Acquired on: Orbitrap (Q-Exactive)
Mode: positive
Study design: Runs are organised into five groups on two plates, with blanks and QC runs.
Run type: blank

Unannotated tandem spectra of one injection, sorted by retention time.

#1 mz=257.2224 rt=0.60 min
140.1433 <1000> | 257.2224 <896> | 253.8849 <259> | 197.8934 <226> | 215.9037 <169> | 200.9208 <81> | 213.8887 <70> | 251.9270 <66> | 195.8785 <63> | 141.1479 <57> | 129.8872 <52> | 96.9854 <51> | 164.2034 <43>

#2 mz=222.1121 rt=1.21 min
200.9757 <1000> | 155.9769 <909> | 177.9592 <770> | 178.1254 <461> | 119.0509 <415> | 163.0415 <333> | 156.9851 <238> | 184.0750 <201> | 135.0450 <148> | 199.9989 <145> | 145.1027 <125> | 91.0554 <117> | 205.1242 <114> | 165.0559 <103>

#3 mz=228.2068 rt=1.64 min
200.9214 <1000> | 218.9325 <595> | 183.1515 <175> | 163.9421 <159> | 84.9608 <135> | 181.9532 <135> | 186.9590 <127> | 95.0867 <126> | 81.0710 <114> | 83.0861 <96>

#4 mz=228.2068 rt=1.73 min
200.9214 <1000> | 218.9322 <776> | 163.9424 <634> | 181.9530 <251> | 201.9200 <152> | 84.9608 <149> | 99.9883 <147> | 177.1740 <143> | 81.0709 <134> | 158.8018 <123>

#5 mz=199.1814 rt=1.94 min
128.9508 <1000> | 146.9612 <634> | 199.1805 <476> | 140.0466 <381> | 158.9612 <354> | 135.9453 <342> | 100.0760 <321> | 194.9463 <282> | 125.0026 <279> | 153.9557 <245> | 155.9764 <149> | 176.9828 <136> | 155.0721 <130> | 156.1402 <128>

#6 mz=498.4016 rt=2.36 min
453.3423 <1000> | 435.3347 <550> | 454.3476 <395> | 209.1679 <304> | 322.2536 <240> | 114.0925 <144> | 436.3432 <84> | 323.2578 <58> | 403.3254 <57> | 228.1619 <55> | 129.8571 <51> | 274.2539 <51> | 373.8326 <50> | 145.9870 <49>

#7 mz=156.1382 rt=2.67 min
125.0026 <1000> | 106.9922 <488> | 97.0080 <329> | 115.9657 <103> | 78.9983 <86> | 97.0662 <73> | 111.0820 <49> | 83.0868 <45> | 139.0765 <42> | 93.0712 <42> | 126.9564 <37> | 133.9512 <24> | 84.9609 <24> | 144.9669 <23>

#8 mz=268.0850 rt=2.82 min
245.0692 <1000> | 263.0798 <484> | 227.0587 <422> | 246.0770 <93> | 264.0881 <84> | 105.0349 <82> | 245.0466 <76> | 171.0344 <40> | 209.0510 <33> | 95.0870 <33> | 189.0451 <33> | 84.9608 <29> | 228.0646 <29> | 121.1025 <27>

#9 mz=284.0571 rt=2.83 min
261.0414 <1000> | 262.0495 <171> | 245.0727 <143> | 187.0075 <118> | 240.2352 <103> | 225.0223 <51> | 243.0334 <48> | 89.0607 <46> | 90.9488 <43> | 133.0867 <43> | 263.0848 <37> | 135.1176 <29> | 239.1511 <28> | 107.0508 <28>

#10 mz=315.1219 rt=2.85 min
149.0595 <1000> | 105.0349 <198> | 150.0630 <112>

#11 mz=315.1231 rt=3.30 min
149.0596 <1000> | 105.0350 <174> | 150.0649 <120> | 232.9301 <30>

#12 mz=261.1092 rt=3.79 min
261.1085 <1000> | 90.9780 <273> | 214.2198 <255> | 149.0244 <100> | 237.9117 <74> | 116.0548 <54> | 84.9608 <54> | 118.1287 <51> | 237.7650 <49> | 93.8758 <47>

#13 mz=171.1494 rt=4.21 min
171.1518 <1000> | 89.0725 <757> | 148.9791 <390> | 150.0163 <271> | 88.9542 <177> | 122.0210 <156> | 83.0870 <148> | 130.9683 <135> | 130.0629 <99> | 149.9427 <87> | 100.1138 <78> | 125.9628 <73> | 107.9522 <72> | 111.0821 <67>

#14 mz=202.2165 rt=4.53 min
202.2162 <1000> | 139.9839 <278> | 132.9714 <102> | 85.1021 <99> | 161.0978 <88> | 84.9608 <84> | 187.0993 <78> | 163.0040 <66>

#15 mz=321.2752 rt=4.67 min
209.1506 <1000> | 321.2757 <837> | 210.1568 <129> | 257.1655 <25> | 287.2058 <24> | 95.0867 <23> | 297.0999 <23> | 111.0811 <22>

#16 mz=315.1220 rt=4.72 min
149.0596 <1000> | 105.0349 <184> | 150.0631 <132>

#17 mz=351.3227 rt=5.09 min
127.0743 <1000> | 351.3226 <906> | 239.1974 <433> | 230.1401 <280> | 289.2153 <140> | 240.2036 <76> | 305.2151 <59> | 148.0885 <30> | 124.0882 <25> | 123.0813 <20>

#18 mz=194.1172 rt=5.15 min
194.1208 <1000> | 135.0459 <586> | 89.0612 <66> | 113.9655 <49> | 136.0494 <48> | 107.0507 <42> | 95.0870 <25> | 121.1029 <23> | 131.9755 <19> | 93.0709 <16> | 167.0873 <12> | 107.0869 <12>

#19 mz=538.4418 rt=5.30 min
538.4432 <1000> | 193.1223 <177> | 267.1923 <162> | 426.3194 <156> | 314.1927 <142> | 127.0727 <119> | 305.2447 <111> | 491.4517 <87> | 153.0902 <75> | 265.2161 <56> | 239.2006 <56> | 377.3413 <54> | 417.3760 <49> | 242.2865 <32>

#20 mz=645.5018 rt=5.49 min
345.2369 <1000> | 346.2405 <213> | 89.0601 <203> | 133.0858 <120> | 345.2016 <105> | 299.1952 <80> | 344.2244 <73> | 343.2216 <66> | 90.9770 <43> | 177.1121 <42> | 345.1719 <36> | 87.0454 <27> | 85.1017 <22>

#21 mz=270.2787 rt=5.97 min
85.1017 <1000> | 84.0813 <689> | 83.0861 <574> | 97.1026 <394> | 252.2681 <198> | 240.2315 <196> | 95.0862 <183> | 81.0711 <153> | 98.0978 <151> | 111.1182 <115>

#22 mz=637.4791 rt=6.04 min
269.1494 <1000> | 223.1439 <602> | 465.3321 <518> | 353.2064 <480> | 577.4556 <451> | 381.2746 <435> | 311.1594 <407> | 251.1388 <357> | 335.1964 <321> | 363.2634 <295> | 423.2835 <272> | 637.4796 <259> | 578.4575 <205> | 335.2754 <186>

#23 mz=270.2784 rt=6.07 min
84.0813 <1000> | 83.0860 <658> | 85.1017 <605> | 97.1015 <500> | 252.2681 <333> | 81.0704 <195> | 95.0869 <184> | 98.0968 <156> | 111.1184 <111> | 253.2714 <92> | 109.1015 <92> | 240.2353 <58>

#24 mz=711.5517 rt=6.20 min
308.1491 <1000> | 85.0774 <226> | 251.0956 <200> | 262.1486 <193> | 309.1576 <170> | 244.1374 <152> | 216.1411 <146> | 364.2141 <112> | 290.1422 <85> | 89.0610 <65> | 280.1581 <64> | 269.1032 <59> | 382.2282 <57> | 325.1676 <52>

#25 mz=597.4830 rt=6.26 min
264.1226 <1000> | 282.1332 <657> | 192.1380 <418> | 190.1223 <237> | 265.1261 <181> | 236.1279 <165> | 338.1955 <143> | 163.1115 <138> | 283.1369 <128> | 218.1174 <108> | 283.2632 <102> | 89.0601 <77> | 165.1273 <75> | 107.0492 <70>

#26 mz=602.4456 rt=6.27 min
602.4376 <1000> | 227.2002 <725> | 283.2625 <589> | 227.0913 <379> | 269.1018 <300> | 209.0807 <228> | 255.0857 <167> | 255.2317 <162> | 223.0958 <159> | 490.3127 <145> | 284.2700 <109> | 311.2998 <104> | 228.2072 <104> | 181.0885 <102>

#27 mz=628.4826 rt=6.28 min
241.0703 <1000> | 239.0547 <944> | 221.0444 <583> | 149.0595 <573> | 257.0656 <423> | 195.0649 <385> | 169.0493 <245> | 151.0773 <210> | 223.0645 <206> | 197.0841 <201> | 283.2674 <169> | 177.0570 <156> | 355.0771 <150> | 259.0844 <129>

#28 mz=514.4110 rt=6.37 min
181.0520 <1000> | 109.0651 <409> | 199.0606 <312> | 255.1266 <211> | 182.0552 <182> | 85.0773 <159> | 137.0604 <59> | 270.9586 <38> | 155.0718 <37> | 153.0558 <37> | 278.3279 <37> | 109.1016 <36> | 107.8854 <35> | 293.8466 <34>

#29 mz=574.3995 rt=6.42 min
363.1713 <1000> | 307.1090 <596> | 419.2339 <413> | 475.2964 <328> | 251.0464 <326> | 364.1748 <224> | 420.2378 <128> | 476.2980 <102> | 308.1124 <90> | 365.1849 <34> | 252.0541 <31> | 89.0610 <28> | 307.0753 <27> | 128.0830 <26>

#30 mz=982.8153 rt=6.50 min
255.2315 <1000> | 256.2350 <148> | 283.2628 <127> | 89.0602 <104> | 85.1025 <43> | 982.8275 <40> | 133.0878 <39> | 311.2992 <38> | 255.1938 <35>

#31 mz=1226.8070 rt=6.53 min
259.1690 <1000> | 203.1064 <161> | 260.1721 <150> | 219.1742 <96> | 259.1432 <50> | 219.1015 <29> | 163.1115 <25> | 217.1587 <23> | 188.0857 <20>

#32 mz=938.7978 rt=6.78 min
255.2315 <1000> | 256.2351 <162> | 283.2627 <118> | 89.0601 <107> | 255.2069 <49> | 311.2999 <47> | 85.0773 <47> | 133.0875 <37> | 255.1939 <36> | 284.2690 <32> | 85.1027 <32> | 97.1022 <25>

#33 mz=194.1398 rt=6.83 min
112.0873 <1000> | 136.0868 <896> | 111.0919 <811> | 194.1426 <772> | 153.1133 <638> | 110.0717 <556> | 177.1132 <550> | 85.0766 <486> | 152.1179 <463> | 109.0763 <401> | 151.0995 <396> | 149.0821 <388> | 97.0763 <379> | 138.1024 <341>

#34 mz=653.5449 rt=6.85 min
264.1227 <1000> | 282.1331 <819> | 192.1381 <394> | 190.1224 <200> | 265.1259 <164> | 236.1279 <154> | 163.1115 <145> | 283.1364 <127> | 218.1169 <90> | 165.1273 <73> | 107.0494 <57> | 150.0914 <52> | 447.3460 <52> | 193.1411 <46>

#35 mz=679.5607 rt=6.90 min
264.1226 <1000> | 282.1335 <704> | 283.1412 <198> | 192.1408 <195> | 190.1252 <174> | 265.1299 <135> | 607.4049 <123> | 236.1303 <75> | 193.1439 <54> | 107.0502 <54> | 495.2734 <47> | 163.1131 <38> | 95.0860 <36> | 89.0606 <34>

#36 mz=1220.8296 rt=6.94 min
563.2281 <1000> | 675.3552 <609> | 219.1745 <560> | 619.2892 <487> | 729.2966 <443> | 163.1138 <422> | 107.0506 <403> | 731.4272 <369> | 730.3023 <260> | 564.2396 <146> | 732.4250 <113> | 259.1721 <111> | 676.3591 <111> | 785.3669 <106>

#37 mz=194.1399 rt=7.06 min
112.0872 <1000> | 136.0868 <870> | 194.1424 <769> | 111.0918 <682> | 177.1133 <656> | 153.1133 <654> | 135.0440 <572> | 110.0717 <505> | 152.1179 <455> | 85.0766 <394> | 109.0763 <392> | 149.0821 <387> | 97.0763 <347> | 138.1025 <344>

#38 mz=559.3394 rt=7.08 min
279.0268 <1000> | 222.9645 <557> | 335.0895 <132> | 280.0291 <109> | 204.9539 <92> | 128.9245 <60> | 127.0226 <58> | 278.9991 <56> | 227.2039 <53> | 281.0284 <49> | 283.2676 <46> | 149.0979 <43> | 95.0505 <40> | 261.0210 <39>

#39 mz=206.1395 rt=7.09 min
206.1428 <1000> | 165.1133 <870> | 137.0820 <861> | 124.0869 <772> | 148.0866 <570> | 164.0951 <515> | 110.0715 <437> | 179.0923 <423> | 189.1133 <420> | 163.0978 <416> | 112.0872 <403> | 97.0764 <384> | 122.0715 <384> | 115.9644 <371>

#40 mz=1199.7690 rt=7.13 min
219.1740 <1000> | 1199.7677 <530> | 220.1814 <208> | 813.3796 <49> | 464.0273 <47> | 747.1872 <46> | 1059.5134 <42> | 203.1450 <41> | 1021.0346 <41> | 1011.5941 <38> | 1167.6189 <36> | 115.0294 <31>

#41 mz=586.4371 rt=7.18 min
474.3124 <1000> | 418.2501 <459> | 530.3750 <405> | 475.3156 <303> | 362.1866 <272> | 531.3774 <215> | 586.4367 <202> | 419.2534 <158> | 306.1256 <120> | 363.1898 <98> | 474.2502 <42> | 476.3233 <28> | 250.0655 <27> | 532.3903 <21>

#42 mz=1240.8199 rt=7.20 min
259.1688 <1000> | 203.1062 <150> | 260.1722 <146> | 219.1739 <78>

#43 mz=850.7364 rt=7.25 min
255.2315 <1000> | 283.2627 <224> | 256.2347 <181> | 89.0602 <75> | 284.2660 <54> | 85.1026 <43> | 133.0875 <30>

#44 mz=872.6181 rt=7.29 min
872.6186 <1000> | 297.2779 <262> | 89.0610 <175> | 362.1669 <172> | 812.6154 <155> | 813.6190 <83> | 270.1520 <79> | 700.4857 <75> | 316.1581 <70> | 588.3609 <65> | 133.0873 <63> | 288.1626 <55> | 524.2835 <48> | 701.4948 <46>

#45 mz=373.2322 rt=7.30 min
327.2268 <1000> | 90.9771 <698> | 328.2310 <273> | 373.2369 <181> | 327.1931 <86> | 112.0881 <42> | 112.0453 <30>

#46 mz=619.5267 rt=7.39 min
619.5259 <1000> | 227.2029 <48> | 89.0607 <31> | 275.9167 <25> | 90.9774 <24> | 131.1174 <23> | 438.7886 <23> | 409.1988 <22> | 87.0447 <22> | 278.1507 <20>

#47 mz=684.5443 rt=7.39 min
239.0548 <1000> | 149.0597 <636> | 221.0441 <457> | 257.0653 <196> | 313.1279 <182> | 177.0549 <166> | 240.0576 <145> | 295.1165 <139> | 195.0672 <73> | 193.0517 <70> | 115.0403 <69> | 121.0658 <33> | 222.0510 <33> | 125.0243 <32>

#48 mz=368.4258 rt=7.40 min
368.4254 <1000> | 85.0765 <154> | 327.2334 <58> | 256.3030 <54> | 90.9778 <34> | 80.9488 <20> | 175.7849 <16> | 81.0710 <16> | 118.0154 <16> | 317.1380 <15>

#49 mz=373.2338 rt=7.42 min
327.2267 <1000> | 90.9771 <673> | 328.2361 <208> | 373.2389 <199> | 85.0773 <44> | 299.2040 <38> | 77.9539 <26>

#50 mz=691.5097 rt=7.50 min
691.5101 <1000> | 579.3838 <162> | 283.2624 <100> | 280.2631 <76> | 580.3883 <73> | 467.2690 <51> | 308.2999 <50> | 262.2571 <32> | 89.0607 <30> | 468.2721 <19> | 81.0710 <15> | 284.2708 <14> | 226.9560 <14> | 216.9251 <14>

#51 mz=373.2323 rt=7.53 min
327.2267 <1000> | 90.9770 <706> | 328.2298 <246> | 236.8516 <50> | 85.0772 <40> | 126.9636 <37> | 260.8951 <37> | 230.0340 <36> | 329.2444 <36> | 80.9487 <32> | 130.1100 <30>

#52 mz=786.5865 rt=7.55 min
786.5833 <1000> | 674.4757 <130> | 89.0609 <40> | 562.3405 <40> | 675.4756 <39> | 741.1187 <36> | 700.4443 <33> | 85.1028 <32> | 333.3930 <30> | 129.1026 <24> | 78.9671 <23>

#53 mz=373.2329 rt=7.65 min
327.2264 <1000> | 90.9770 <764> | 328.2292 <245> | 373.2333 <207> | 327.1924 <48> | 80.9488 <35> | 258.1496 <34> | 356.9442 <32> | 302.9256 <32> | 224.9854 <32> | 138.1526 <28> | 87.0482 <27>

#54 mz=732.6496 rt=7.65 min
732.6459 <1000> | 283.2671 <66> | 89.0604 <42> | 208.8914 <25> | 576.2473 <19> | 226.9540 <16> | 90.9778 <16> | 78.9079 <15> | 221.1989 <14>

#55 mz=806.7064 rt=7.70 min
255.2314 <1000> | 256.2350 <177> | 283.2624 <128> | 89.0602 <56> | 284.2659 <44> | 85.1025 <30> | 806.7183 <29> | 255.1938 <27> | 95.0868 <26> | 311.2979 <23>

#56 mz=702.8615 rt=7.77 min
226.9512 <1000> | 158.9639 <526> | 90.9771 <409> | 362.9257 <181> | 294.9383 <68> | 430.9132 <51> | 227.9549 <36>

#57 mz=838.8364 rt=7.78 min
226.9512 <1000> | 158.9639 <341> | 90.9771 <333> | 362.9250 <243> | 430.9130 <203> | 294.9444 <61> | 80.9490 <51> | 216.9260 <50>

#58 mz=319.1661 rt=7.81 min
319.1660 <1000> | 274.8546 <227> | 184.8885 <171> | 234.8594 <66> | 256.8442 <62> | 272.8593 <50> | 216.8518 <32> | 90.9775 <28> | 149.0719 <19> | 213.1160 <15> | 234.8421 <14> | 252.8796 <14> | 274.8272 <14> | 273.8615 <12>

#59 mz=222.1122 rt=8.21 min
155.9745 <1000> | 200.9752 <918> | 177.9561 <607> | 222.1157 <531> | 113.9638 <508> | 156.9825 <402> | 159.9713 <397> | 141.9585 <338> | 119.0506 <234> | 178.1250 <192> | 174.9939 <192> | 131.9758 <174> | 132.9603 <162> | 137.9657 <153>

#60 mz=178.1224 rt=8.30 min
178.1253 <1000> | 119.0509 <536> | 172.9549 <288> | 91.0557 <191> | 147.0440 <190> | 155.9770 <179> | 161.0621 <111> | 174.9879 <106> | 98.9857 <81> | 150.9818 <65> | 120.0543 <65> | 88.0230 <65> | 132.9714 <62> | 154.9434 <57>

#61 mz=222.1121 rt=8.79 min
155.9747 <1000> | 200.9720 <908> | 222.1157 <809> | 177.9587 <605> | 156.9825 <463> | 178.1223 <392> | 119.0495 <261> | 137.9660 <213> | 159.9711 <205> | 174.9957 <203> | 113.9650 <192> | 163.0412 <169> | 132.9600 <157> | 141.9599 <135>
